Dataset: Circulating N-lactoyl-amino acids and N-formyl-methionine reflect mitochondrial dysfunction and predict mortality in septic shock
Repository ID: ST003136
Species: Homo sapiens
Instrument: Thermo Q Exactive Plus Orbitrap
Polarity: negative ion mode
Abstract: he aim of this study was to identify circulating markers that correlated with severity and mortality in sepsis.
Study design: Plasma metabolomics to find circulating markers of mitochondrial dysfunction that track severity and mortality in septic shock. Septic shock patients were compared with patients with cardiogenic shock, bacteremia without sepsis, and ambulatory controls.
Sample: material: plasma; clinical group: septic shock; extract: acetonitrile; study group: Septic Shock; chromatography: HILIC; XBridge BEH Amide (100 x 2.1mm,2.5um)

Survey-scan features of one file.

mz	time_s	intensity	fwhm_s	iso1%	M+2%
184.000	153	2.1e5	10	-	-
287.612	153	2.1e5	9	27	-
237.063	153	1.8e5	12	-	-
469.226	153	1.7e5	14	-	-
181.087	153	1.7e5	11	-	-
280.130	153	1.5e5	26	-	-
227.093	153	1.5e5	12	-	-
187.098	153	1.4e5	12	-	-
285.008	153	1.4e5	12	-	-
141.056	153	1.4e5	15	-	-
176.984	153	1.4e5	9	-	-
141.019	153	1.3e5	11	-	-
143.083	153	1.3e5	6	-	-
227.067	153	1.3e5	11	-	-
153.019	153	1.2e5	11	-	-
224.079	153	1.2e5	6	-	-
166.039	153	1.2e5	7	-	-
167.035	153	1.2e5	20	-	-
149.082	153	1.1e5	10	-	-
224.057	153	1.1e5	16	-	-
154.947	153	1.1e5	9	-	-
211.098	153	9.9e4	11	-	-
213.071	153	9.6e4	9	-	-
213.086	153	9.5e4	6	-	-
358.087	153	8.8e4	9	-	-
106.059	153	8.6e4	12	-	-
173.987	153	8.4e4	17	-	-
196.098	153	8.3e4	7	-	-
181.009	153	8.2e4	9	-	-
175.061	153	8.0e4	16	-	-
481.281	153	7.4e4	22	-	-
258.044	153	7.3e4	9	-	-
283.119	153	7.1e4	11	-	-
241.003	153	7.0e4	17	-	-
184.098	153	6.9e4	9	-	-
330.099	153	6.9e4	9	-	-
231.087	153	5.5e4	15	-	-
135.030	153	5.2e4	17	-	-
116.929	154	9.8e5	16	-	-
182.028	154	9.3e5	11	9	-
325.130	154	9.0e5	11	16	-
75.009	154	7.9e5	12	-	-
212.012	154	6.9e5	12	-	-
172.958	154	6.6e5	10	-	-
138.986	154	6.2e5	12	-	-
341.124	154	6.2e5	15	19	-
172.098	154	3.8e5	12	-	-
199.098	154	3.3e5	14	-	-
213.077	154	3.1e5	29	-	-
331.160	154	3.1e5	12	-	-
265.108	154	3.0e5	10	-	-
287.150	154	2.8e5	11	-	-
328.162	154	2.7e5	18	45	-
209.046	154	2.7e5	10	-	-
413.180	154	2.7e5	10	26	-
84.009	154	2.7e5	14	-	-
214.009	154	2.5e5	11	-	-
325.050	154	2.5e5	20	-	-
203.129	154	2.3e5	12	-	-
295.112	154	2.3e5	10	-	-
196.062	154	2.0e5	10	-	-
226.055	154	2.0e5	10	-	-
185.082	154	2.0e5	11	-	-
185.046	154	2.0e5	11	-	-
195.066	154	1.9e5	10	-	-
283.167	154	1.9e5	11	-	-
150.002	154	1.9e5	11	-	-
103.015	154	1.7e5	9	-	-
99.007	154	1.7e5	15	-	-
269.140	154	1.7e5	11	-	-
164.072	154	1.6e5	12	-	-
183.066	154	1.5e5	12	-	-
285.171	154	1.4e5	14	-	-
279.135	154	1.4e5	14	-	-
222.023	154	1.3e5	10	-	-
169.051	154	1.3e5	11	-	-
88.004	154	1.3e5	10	-	-
448.307	154	1.3e5	9	-	-
223.098	154	1.2e5	11	-	-
330.980	154	1.2e5	10	-	-
196.994	154	1.2e5	10	-	-
108.022	154	1.2e5	15	-	-
495.260	154	1.1e5	10	-	-
229.108	154	1.0e5	12	-	-
126.092	154	1.0e5	10	-	-
197.046	154	1.0e5	12	-	-
99.045	154	1.0e5	34	-	-
257.013	154	1.0e5	14	-	-
271.156	154	9.7e4	16	-	-
497.225	154	9.4e4	6	-	-
168.067	154	9.0e4	10	-	-
331.139	154	9.0e4	11	-	-
326.999	154	8.8e4	11	-	-
255.124	154	8.4e4	6	-	-
171.030	154	8.3e4	18	-	-
218.031	154	8.2e4	12	-	-
241.145	154	8.0e4	12	-	-
314.143	154	7.6e4	14	-	-
109.029	154	7.6e4	12	-	-
213.114	154	7.4e4	10	-	-
95.980	154	7.3e4	10	-	-
285.135	154	7.3e4	15	-	-
173.957	154	7.2e4	6	-	-
115.945	154	7.2e4	6	-	-
291.091	154	7.1e4	10	-	-
299.150	154	7.0e4	14	-	-
275.104	154	6.8e4	9	-	-
157.014	154	6.8e4	9	-	-
227.056	154	6.3e4	17	-	-
273.098	154	6.2e4	15	-	-
283.155	154	6.1e4	9	-	-
207.078	154	6.0e4	11	-	-
254.104	154	4.8e4	10	-	-
232.976	156	6.1e5	11	-	-
202.109	156	4.1e5	14	-	-
181.992	156	4.0e5	12	-	-
201.113	156	3.8e5	12	-	-
317.124	156	3.6e5	14	17	-
143.035	156	3.3e5	15	-	-
389.091	156	3.1e5	9	-	-
305.161	156	2.9e5	15	-	-
469.172	156	2.5e5	16	25	-
246.008	156	2.3e5	11	-	-
499.292	156	2.2e5	14	36	-
497.276	156	2.2e5	15	30	-
514.285	156	1.9e5	10	-	-
453.141	156	1.7e5	11	-	-
181.051	156	1.6e5	16	-	-
266.013	156	1.6e5	9	-	-
265.144	156	1.6e5	12	-	-
511.219	156	1.6e5	14	-	-
194.029	156	1.5e5	11	-	-
127.077	156	1.5e5	12	-	-
154.051	156	1.5e5	10	-	-
199.061	156	1.5e5	15	-	-
253.108	156	1.5e5	11	-	-
257.103	156	1.4e5	16	-	-
263.150	156	1.4e5	10	-	-
331.378	156	1.3e5	10	-	-
339.109	156	1.2e5	17	-	-
196.007	156	1.2e5	14	-	-
313.039	156	1.2e5	10	-	-
260.024	156	1.1e5	9	-	-
323.114	156	1.1e5	20	-	-
271.166	156	1.1e5	14	-	-
263.060	156	1.1e5	14	-	-
353.159	156	1.0e5	14	-	-
271.119	156	1.0e5	14	-	-
291.018	156	1.0e5	26	-	-
288.055	156	9.5e4	11	-	-
108.997	156	8.9e4	11	-	-
158.950	156	8.9e4	6	-	-
328.997	156	8.8e4	11	-	-
79.957	156	8.4e4	12	-	-
224.039	156	8.3e4	9	-	-
313.003	156	8.2e4	11	-	-
158.046	156	7.3e4	15	-	-
203.056	156	6.8e4	29	-	-
273.135	156	6.7e4	15	-	-
220.976	156	6.7e4	6	-	-
243.087	156	6.7e4	16	-	-
166.051	156	6.3e4	18	-	-
102.020	156	5.8e4	20	-	-
199.007	156	5.8e4	13	-	-
479.265	156	5.6e4	10	-	-
193.050	156	5.2e4	11	-	-
314.097	156	5.2e4	6	-	-
663.360	157	1.0e6	13	35	8
285.207	157	9.8e5	12	22	-
399.166	157	7.7e5	15	22	-
103.004	157	5.2e5	20	-	-
225.077	157	5.1e5	12	12	-
283.192	157	4.9e5	12	18	-
161.082	157	2.9e5	15	-	-
315.073	157	2.8e5	12	-	-
352.104	157	2.4e5	13	-	-
415.159	157	2.2e5	14	-	-
159.066	157	1.8e5	14	-	-
93.010	157	1.8e5	132	-	-
87.036	157	1.7e5	10	-	-
214.109	157	1.6e5	11	-	-
179.071	157	1.6e5	11	-	-
270.992	157	1.4e5	12	-	-
167.046	157	1.4e5	12	-	-
275.023	157	1.4e5	22	-	-
337.093	157	1.3e5	17	-	-
230.991	157	1.3e5	10	-	-
327.097	157	1.3e5	7	-	-
198.023	157	1.2e5	11	-	-
289.617	157	1.0e5	9	-	-
214.145	157	1.0e5	9	-	-
489.198	157	9.9e4	29	-	-
139.007	157	9.2e4	14	-	-
229.145	157	8.8e4	14	-	-
114.056	157	8.8e4	18	-	-
413.218	157	8.8e4	14	-	-
82.796	157	8.5e4	12	-	-
95.014	157	8.4e4	18	-	-
509.224	157	7.7e4	6	-	-
301.129	157	7.4e4	15	-	-
